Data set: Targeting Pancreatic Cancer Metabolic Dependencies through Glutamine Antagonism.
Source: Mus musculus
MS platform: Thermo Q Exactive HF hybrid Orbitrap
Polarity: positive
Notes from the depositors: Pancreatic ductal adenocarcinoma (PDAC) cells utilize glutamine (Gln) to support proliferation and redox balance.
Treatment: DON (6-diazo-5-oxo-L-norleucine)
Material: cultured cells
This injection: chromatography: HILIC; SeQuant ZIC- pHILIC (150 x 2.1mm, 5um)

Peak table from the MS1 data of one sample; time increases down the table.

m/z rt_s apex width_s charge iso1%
121.9483 895 3.8e4 13 - -
250.0502 896 1.6e5 30 - -
212.0385 896 1.1e5 42 - -
830.9454 896 9.2e4 6 - -
830.8629 896 6.5e4 11 2 83
78.0765 896 6.3e4 11 - -
231.0427 896 3.4e4 14 - -
121.9926 897 1.4e5 12 - -
104.1466 897 1.3e5 12 - -
78.0866 897 1.1e5 5 - -
104.1215 897 7.2e4 10 - -
444.0299 897 5.1e4 16 - -
488.1896 897 5.1e4 16 - -
320.1077 897 4.5e4 14 - -
706.2241 897 4.4e4 24 - -
705.9356 897 3.7e4 15 - -
259.0916 899 1.8e5 13 1 14
104.0690 899 1.2e5 7 - -
122.0136 899 1.1e5 8 - -
78.0633 899 9.9e4 9 - -
121.9711 899 9.6e4 12 - -
279.5696 899 3.4e4 11 - -
78.0622 900 9.3e4 8 - -
279.0732 900 8.2e4 15 - -
578.1172 900 8.1e4 16 - -
236.0724 900 3.8e4 54 - -
84.0449 901 7.7e4 28 - -
906.3919 901 6.6e4 7 - -
109.0763 901 5.9e4 150 - -
131.1180 901 4.2e4 28 - -
78.0968 901 3.6e4 49 - -
104.1459 903 8.4e4 11 - -
327.6810 903 4.5e4 40 - -
427.0937 903 3.4e4 24 - -
152.0566 904 5.1e4 44 - -
330.0719 905 6.2e4 64 - -
617.8207 905 5.6e4 12 - -
165.1128 905 5.3e4 15 - -
906.6663 905 4.7e4 30 - -
428.2738 905 3.8e4 26 - -
205.1545 907 2.3e5 20 - -
78.0630 907 6.3e4 12 - -
831.2794 907 6.2e4 41 - -
260.1960 907 5.7e4 22 - -
487.9703 907 5.1e4 21 - -
183.1490 907 3.8e4 13 - -
831.0339 908 6.2e4 12 - -
906.4839 908 6.1e4 20 - -
139.1228 908 3.4e4 24 - -
265.1110 910 1.4e5 31 - -
285.0683 910 6.2e4 16 - -
767.1799 910 5.1e4 21 - -
271.0529 911 1.7e5 12 1 14
122.0713 911 5.7e4 37 - -
179.1100 911 3.6e4 15 - -
748.6182 912 3.9e4 45 - -
104.1272 913 7.0e4 19 - -
220.9251 913 5.8e4 24 - -
78.0877 915 3.6e4 21 - -
830.9432 916 4.5e4 16 - -
198.9434 917 1.2e5 41 - -
296.9973 917 4.4e4 11 - -
147.9836 919 7.7e4 149 - -
121.9888 919 5.6e4 7 - -
767.1031 919 3.5e4 29 - -
204.0868 920 3.9e4 30 - -
254.9382 922 3.9e4 49 - -
212.0401 924 8.7e4 6 - -
617.9471 924 6.2e4 8 - -
256.9273 924 5.1e4 16 - -
75.1005 924 4.5e4 93 - -
133.0277 925 3.7e4 15 - -
78.0647 925 3.7e4 8 - -
248.0213 925 3.7e4 12 - -
906.5762 927 6.2e4 5 - -
139.1229 927 3.9e4 62 - -
236.9282 927 3.4e4 10 - -
137.9831 928 6.4e4 17 - -
212.0374 928 5.6e4 7 - -
121.9696 928 4.1e4 10 - -
78.0752 928 4.0e4 13 - -
290.0717 928 4.0e4 18 - -
212.1511 929 1.1e5 29 - -
168.0688 929 8.8e4 38 - -
906.8471 929 4.8e4 9 - -
78.0631 929 3.9e4 15 - -
906.7584 929 3.8e4 8 - -
193.1335 929 3.7e4 127 - -
115.1230 929 3.5e4 70 - -
262.8872 932 1.4e5 22 - -
145.9854 934 2.1e5 148 - -
164.9204 934 1.1e5 30 - -
212.0405 934 7.4e4 8 - -
121.9916 934 5.6e4 19 - -
122.0149 934 4.0e4 14 - -
78.0861 934 3.4e4 15 - -
121.9893 937 4.3e4 9 - -
354.0252 937 4.0e4 18 - -
444.0301 940 1.4e5 20 - -
606.0822 941 3.4e4 14 - -
152.0566 942 5.8e4 109 - -
406.1441 943 6.7e4 13 - -
212.1525 943 5.6e4 10 - -
988.6478 946 5.2e4 19 - -
988.7053 949 6.0e4 16 - -
933.9410 950 5.0e4 7 - -
988.5276 950 4.7e4 15 - -
988.8270 953 4.7e4 8 - -
988.9379 953 4.0e4 27 - -
392.1282 956 8.0e4 15 1 14
121.9662 956 7.4e4 37 - -
121.9920 956 4.7e4 17 - -
933.8290 956 4.1e4 24 - -
988.4698 957 3.4e4 25 - -
121.9927 958 4.9e4 20 - -
988.5851 960 4.5e4 13 - -
474.9896 961 5.9e4 48 - -
988.7653 961 4.4e4 25 - -
215.0156 962 2.3e5 43 - -
212.1511 962 8.4e4 11 - -
262.9063 962 7.6e4 60 - -
121.9928 966 4.0e4 10 - -
831.3619 966 3.4e4 28 - -
640.0431 967 5.7e4 22 - -
175.1441 969 1.4e5 20 - -
988.8807 970 3.7e4 10 - -
378.1132 971 4.1e4 14 - -
121.9888 971 4.0e4 7 - -
179.0484 971 4.0e4 96 - -
906.3934 973 4.7e4 25 - -
236.0722 973 4.1e4 37 - -
212.1511 974 7.8e4 10 - -
744.8584 974 3.5e4 12 - -
164.1281 975 9.6e4 24 - -
989.0564 975 3.8e4 13 - -
103.9557 977 1.3e5 273 - -
214.6465 978 8.6e4 20 2 15
212.0402 978 6.6e4 18 - -
204.1474 978 3.7e4 20 - -
121.9903 979 4.6e4 16 - -
165.0879 981 1.2e5 80 - -
300.8909 981 6.0e4 64 - -
744.6763 981 3.9e4 9 - -
156.0768 982 9.1e4 88 - -
212.1509 982 7.9e4 13 - -
988.6518 982 4.9e4 13 - -
330.0720 989 1.2e5 109 1 11
372.0338 989 4.9e4 24 - -
369.2484 990 1.1e5 25 1 24
121.9663 991 9.9e4 32 - -
185.1283 992 2.5e5 21 2 14
212.0399 992 7.1e4 7 - -
172.1159 994 6.8e4 171 - -
121.9669 995 7.6e4 10 - -
163.1328 995 6.3e4 131 - -
235.9126 996 2.8e5 148 1 5
906.8503 996 3.6e4 25 - -
104.0709 998 2.5e5 225 - -
357.2486 998 2.3e5 24 - -
298.1867 999 2.3e5 21 1 10
906.4848 1000 5.7e4 11 - -
341.0024 1003 1.0e5 29 - -
358.2517 1003 3.4e4 26 - -
121.9878 1004 4.9e4 8 - -
122.0101 1004 3.7e4 9 - -
212.0383 1006 9.0e4 34 - -
378.1130 1006 4.1e4 17 - -
625.0030 1007 8.3e4 20 1 20
78.0840 1007 3.7e4 15 - -
603.0216 1008 1.7e5 18 - -
598.0660 1008 1.6e5 16 1 14
97.0288 1008 5.4e4 16 - -
830.9445 1008 4.2e4 29 - -
142.0861 1008 3.7e4 138 - -
581.0401 1008 3.6e4 14 - -
158.1539 1008 3.5e4 32 - -
78.0730 1010 3.8e4 54 - -
906.7564 1011 4.0e4 8 - -
682.7894 1011 3.5e4 12 - -
212.1499 1012 7.6e4 12 - -
422.0345 1012 6.5e4 18 - -
243.1575 1012 3.5e4 22 - -
212.1515 1015 8.4e4 31 - -
121.9880 1015 5.1e4 10 - -
250.0376 1016 1.4e5 18 - -
121.9899 1017 4.9e4 17 - -
212.0403 1019 6.6e4 12 - -
362.9839 1019 5.9e4 63 - -
186.9118 1021 4.7e4 26 - -
744.5897 1024 3.7e4 7 - -
78.0843 1024 3.4e4 9 - -
121.9892 1025 5.1e4 15 - -
122.0111 1025 3.7e4 25 - -
86.1113 1027 4.9e4 11 - -
78.0616 1027 3.4e4 35 - -
714.8901 1028 5.6e4 9 - -
86.0823 1029 5.8e4 5 - -
121.9675 1029 5.3e4 13 - -
152.0916 1031 3.7e4 50 - -
78.0726 1031 3.5e4 17 - -
86.0824 1033 1.3e5 13 - -
830.8601 1035 5.6e4 7 - -
121.9904 1035 5.2e4 13 - -
78.0740 1035 4.2e4 14 - -
86.1112 1036 1.1e5 5 - -
78.0842 1036 3.7e4 18 - -
86.1114 1039 1.4e5 9 1 7
779.5171 1039 4.4e4 17 - -
660.1333 1039 4.0e4 10 - -
122.0123 1039 4.0e4 17 - -
831.1134 1041 6.5e4 5 - -
659.7445 1041 6.4e4 27 - -
78.0619 1041 4.7e4 6 - -
152.0917 1041 4.6e4 108 - -
78.0851 1041 4.4e4 12 - -
80.0501 1043 3.5e4 46 - -
85.9080 1043 3.4e4 29 - -
86.0825 1044 1.3e5 14 - -
86.1118 1044 1.1e5 5 - -
659.6654 1044 5.2e4 12 - -
78.0624 1044 4.4e4 25 - -
710.0756 1044 4.0e4 21 - -
86.1113 1046 1.5e5 8 - -
121.9906 1046 6.4e4 5 - -
86.1262 1046 5.1e4 9 - -
78.0849 1048 4.6e4 28 - -
779.4258 1048 3.9e4 46 - -
121.9880 1049 5.8e4 6 - -
659.9772 1049 4.8e4 12 - -
156.0767 1049 4.5e4 24 - -
87.0939 1050 1.2e5 34 - -
78.0608 1052 4.8e4 11 - -
69.0706 1052 3.6e4 26 - -
144.9276 1052 3.6e4 74 - -
86.1116 1053 1.4e5 9 - -
714.5586 1053 7.1e4 11 - -
78.0734 1053 4.5e4 13 - -
86.0829 1054 1.2e5 8 1 10
121.9897 1054 5.9e4 8 - -
78.0847 1054 4.9e4 11 - -
86.0893 1054 4.5e4 8 - -
660.0534 1054 3.5e4 8 - -
612.6921 1054 3.4e4 20 - -
86.0825 1057 1.6e5 13 1 7
86.1110 1057 8.0e4 6 - -
121.9905 1057 6.2e4 11 - -
714.4741 1057 5.1e4 13 - -
122.0127 1057 4.5e4 29 - -
779.6072 1057 4.5e4 11 - -
121.9684 1057 3.8e4 9 - -
78.0618 1057 3.7e4 17 - -
121.9669 1058 4.7e4 11 - -
78.0740 1058 4.1e4 8 - -
714.7243 1060 1.1e5 15 - -
78.0853 1061 4.0e4 8 - -
86.0827 1064 8.2e4 7 - -
714.6405 1064 6.4e4 38 - -
121.9909 1066 5.6e4 14 - -
714.8108 1066 4.9e4 16 - -
612.7643 1066 4.7e4 28 - -
714.8063 1067 6.3e4 10 - -
714.9737 1067 3.7e4 6 - -
612.6193 1070 4.6e4 9 - -
344.1837 1071 6.5e4 31 - -
659.7451 1071 4.7e4 21 - -
165.0881 1073 3.6e4 9 - -
152.0567 1073 3.4e4 25 - -
659.8231 1074 6.4e4 32 - -
779.6994 1074 5.2e4 13 - -
660.0526 1074 3.9e4 9 - -
122.0127 1074 3.8e4 15 - -
86.0828 1077 4.3e4 9 - -
156.0768 1082 4.9e4 98 - -
779.7890 1082 3.8e4 14 - -
255.0969 1086 1.6e5 32 - -
212.0402 1087 5.7e4 12 - -
659.8983 1087 5.1e4 16 - -
354.0346 1087 4.8e4 286 - -
212.1513 1089 6.6e4 20 - -
659.9772 1089 4.2e4 8 - -
121.9900 1089 3.4e4 8 - -
123.5943 1092 1.0e5 19 - -
121.9900 1092 4.3e4 7 - -
144.1019 1093 2.3e5 21 1 5
212.0383 1099 5.9e4 12 1 21
121.9909 1099 4.4e4 11 - -
212.0406 1103 4.6e4 7 - -
220.9251 1105 1.9e5 138 - -
121.9924 1106 4.6e4 7 - -
112.0871 1109 2.3e5 413 - -
212.1524 1110 5.6e4 16 - -
212.0404 1110 5.4e4 4 - -
121.9934 1110 4.0e4 10 - -
121.9947 1114 4.0e4 7 - -
212.0339 1116 3.6e4 35 - -
212.0404 1118 4.7e4 7 - -
325.1597 1120 2.6e5 21 1 9
347.1413 1120 8.1e4 23 - -
779.4265 1120 3.4e4 8 - -
152.0566 1121 3.5e4 51 - -
193.0948 1128 5.6e4 57 - -
121.9917 1128 4.1e4 9 - -
121.9662 1129 8.2e4 71 - -
152.0566 1130 3.6e4 300 - -
236.0724 1132 1.0e5 108 - -
186.9118 1132 7.3e4 88 - -
212.1504 1133 6.7e4 23 - -
139.0501 1133 3.6e4 79 - -
198.9434 1133 3.5e4 31 - -
405.1980 1137 4.5e4 80 - -
121.9927 1145 6.0e4 19 - -
78.0862 1145 4.2e4 9 - -
445.1631 1147 6.2e4 94 - -
111.0918 1147 3.4e4 52 - -
621.1921 1148 4.5e4 8 - -
78.0754 1148 3.6e4 20 - -
147.9836 1149 6.8e4 409 - -
78.0627 1151 5.0e4 5 - -
85.0847 1152 1.4e5 22 - -
168.0688 1152 9.3e4 28 - -
78.0641 1152 4.6e4 17 - -
231.0689 1153 6.2e4 21 - -
122.0165 1153 4.6e4 8 - -
78.0642 1153 4.5e4 14 - -
709.7897 1153 4.2e4 76 - -
214.1684 1153 4.0e4 12 - -
132.1019 1153 3.8e4 32 - -
137.1161 1154 1.0e5 26 - -
121.9943 1154 7.4e4 9 - -
709.9318 1154 5.0e4 36 - -
710.0752 1154 5.0e4 18 - -
121.9716 1154 4.9e4 12 - -
191.1024 1154 4.8e4 24 - -
158.1539 1154 4.2e4 158 - -
154.1298 1154 3.7e4 29 - -
487.9806 1154 3.5e4 25 - -
154.1236 1156 1.8e5 24 - -
212.0403 1156 7.5e4 17 - -
423.1812 1156 7.0e4 24 - -
78.0861 1156 4.7e4 29 - -
78.0751 1156 4.5e4 29 - -
199.0908 1157 1.5e5 28 - -
212.1518 1157 9.5e4 24 - -
621.5673 1157 5.4e4 11 - -
122.0162 1157 5.3e4 8 - -
78.0755 1157 4.9e4 21 - -
78.0652 1157 4.5e4 7 - -
148.1098 1157 3.9e4 21 - -
165.0879 1157 3.8e4 57 - -
112.0759 1157 3.7e4 35 - -
86.0606 1159 4.8e4 392 - -
311.0344 1159 3.5e4 26 - -
129.1023 1160 2.3e5 26 - -
136.1000 1160 9.5e4 22 - -
121.9922 1160 8.1e4 11 - -
215.0936 1160 7.0e4 66 - -
89.0918 1160 5.0e4 25 - -
78.0857 1160 4.6e4 5 - -
212.0384 1161 8.8e4 37 1 23
122.0140 1161 5.5e4 12 - -
121.9661 1162 8.7e4 5 - -
212.1500 1162 7.3e4 9 - -
139.1229 1162 3.7e4 61 - -
714.5551 1164 3.4e4 7 - -
121.9924 1165 7.0e4 7 - -
122.0143 1165 4.6e4 8 - -
78.0637 1165 3.7e4 10 - -
121.9684 1166 6.1e4 15 - -
103.9558 1168 1.1e5 36 - -
78.0749 1168 4.3e4 10 - -
121.9704 1168 3.9e4 13 - -
121.9924 1169 5.9e4 8 - -
121.9896 1173 5.4e4 9 - -
212.1511 1175 6.8e4 18 - -
252.1625 1178 9.6e4 27 2 24
132.1019 1179 3.5e4 303 - -
714.8075 1179 3.5e4 9 - -
78.0854 1179 3.4e4 12 - -
121.9661 1185 8.1e4 31 - -
212.0379 1185 5.7e4 23 - -
193.0948 1185 4.7e4 25 - -
212.0339 1190 4.1e4 72 - -
121.9659 1198 1.0e5 11 - -
78.0710 1200 4.6e4 5 - -
122.0077 1200 4.5e4 15 - -
78.0713 1202 5.5e4 15 - -
78.0836 1202 5.2e4 27 - -
75.0761 1202 3.4e4 8 - -
186.1332 1203 7.9e4 8 - -
621.3171 1203 3.8e4 17 - -
106.0865 1203 3.6e4 190 - -
111.0555 1203 3.6e4 167 - -
78.0721 1205 5.1e4 13 - -
659.8226 1205 4.4e4 8 - -
78.0597 1205 4.3e4 7 - -
621.1916 1205 3.6e4 15 - -
241.1542 1205 3.4e4 254 - -
175.1596 1206 8.7e4 13 - -
122.0093 1206 6.3e4 21 - -
194.1174 1206 4.7e4 50 - -
